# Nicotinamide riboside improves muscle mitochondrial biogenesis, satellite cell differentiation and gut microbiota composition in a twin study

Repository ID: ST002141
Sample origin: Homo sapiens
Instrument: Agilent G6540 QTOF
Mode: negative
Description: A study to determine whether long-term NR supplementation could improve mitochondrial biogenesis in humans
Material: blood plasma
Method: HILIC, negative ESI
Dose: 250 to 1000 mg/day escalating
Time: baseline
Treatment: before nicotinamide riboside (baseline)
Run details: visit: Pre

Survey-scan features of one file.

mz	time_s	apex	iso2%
548.999	699	1.2e3	-
430.996	699	1.2e3	-
458.992	700	1.4e3	-
486.999	700	1.2e3	-
434.997	700	1.5e3	-
572.999	700	1.3e3	-
635.001	702	1.2e3	-
604.999	703	1.4e3	-
444.994	703	1.3e3	-
340.998	703	1.3e3	-
480.995	703	1.3e3	-
540.997	703	1.2e3	-
244.991	703	1.6e3	-
476.997	703	1.4e3	-
470.995	703	1.3e3	-
616.999	704	1.3e3	-
400.994	704	1.3e3	-
342.990	704	1.2e3	-
318.986	705	1.8e3	-
338.991	706	1.2e3	-
388.994	706	1.2e3	-
406.998	706	1.2e3	-
464.999	707	1.2e3	-
366.995	707	1.2e3	-
592.999	707	1.2e3	-
294.989	707	1.3e3	-
372.996	707	1.3e3	-
574.998	707	1.2e3	-
368.986	707	1.2e3	-
516.997	708	1.4e3	-
504.999	708	1.2e3	-
622.997	710	1.2e3	-
492.997	712	1.3e3	-
392.990	712	1.2e3	-
428.994	712	1.2e3	-
471.000	712	1.2e3	-
540.993	714	1.5e3	-
356.994	714	1.4e3	-
626.999	714	1.3e3	-
568.995	714	1.2e3	-
508.993	715	1.5e3	-
416.997	716	1.5e3	-
450.988	716	1.4e3	-
468.995	716	1.4e3	-
368.992	716	1.3e3	-
306.997	716	1.3e3	-
595.000	716	1.3e3	-
384.993	717	1.4e3	-
344.989	717	1.3e3	-
537.002	717	1.2e3	-
555.002	718	1.3e3	-
410.993	718	1.3e3	-
458.992	719	1.3e3	-
527.002	719	1.3e3	-
422.999	719	1.2e3	-
493.001	719	1.2e3	-
396.995	720	1.4e3	-
318.992	720	1.2e3	-
452.996	721	1.3e3	-
504.994	721	1.2e3	-
438.995	721	1.5e3	-
356.998	721	1.4e3	-
386.993	721	1.2e3	-
494.996	721	1.2e3	-
550.997	722	1.2e3	-
605.001	722	1.2e3	-
466.993	722	1.2e3	-
440.995	723	1.5e3	-
544.999	723	1.3e3	-
492.997	724	1.2e3	-
372.996	724	1.5e3	-
484.996	724	1.4e3	-
600.999	724	1.3e3	-
338.997	724	1.2e3	-
404.999	724	1.2e3	-
470.993	724	1.2e3	-
424.993	725	1.3e3	-
404.992	726	1.3e3	-
474.999	726	1.3e3	-
661.001	726	1.2e3	-
436.992	727	1.4e3	-
536.997	727	1.2e3	-
276.994	728	1.6e3	-
268.986	728	1.5e3	-
402.988	729	1.3e3	-
470.997	729	1.3e3	-
366.991	729	1.3e3	-
632.999	730	1.4e3	-
394.992	730	1.3e3	-
356.993	730	1.2e3	-
376.990	731	1.8e3	-
587.007	731	1.4e3	-
410.993	731	1.2e3	-
474.993	731	1.2e3	-
507.000	732	1.2e3	-
426.987	733	1.3e3	-
657.001	733	1.2e3	-
523.001	735	1.2e3	-
341.002	735	1.3e3	-
542.997	735	1.2e3	-
468.998	736	1.3e3	-
300.993	736	1.6e3	-
426.995	736	1.2e3	-
715.007	736	1.2e3	-
450.998	737	1.3e3	-
334.995	737	1.3e3	-
290.991	737	1.3e3	-
440.998	738	1.4e3	-
388.999	738	1.2e3	-
587.000	738	1.2e3	-
288.995	739	1.2e3	-
350.990	740	1.3e3	-
550.998	740	1.2e3	-
522.997	741	1.5e3	-
505.001	741	1.4e3	-
506.993	743	1.3e3	-
396.993	744	1.4e3	-
476.990	746	1.2e3	-
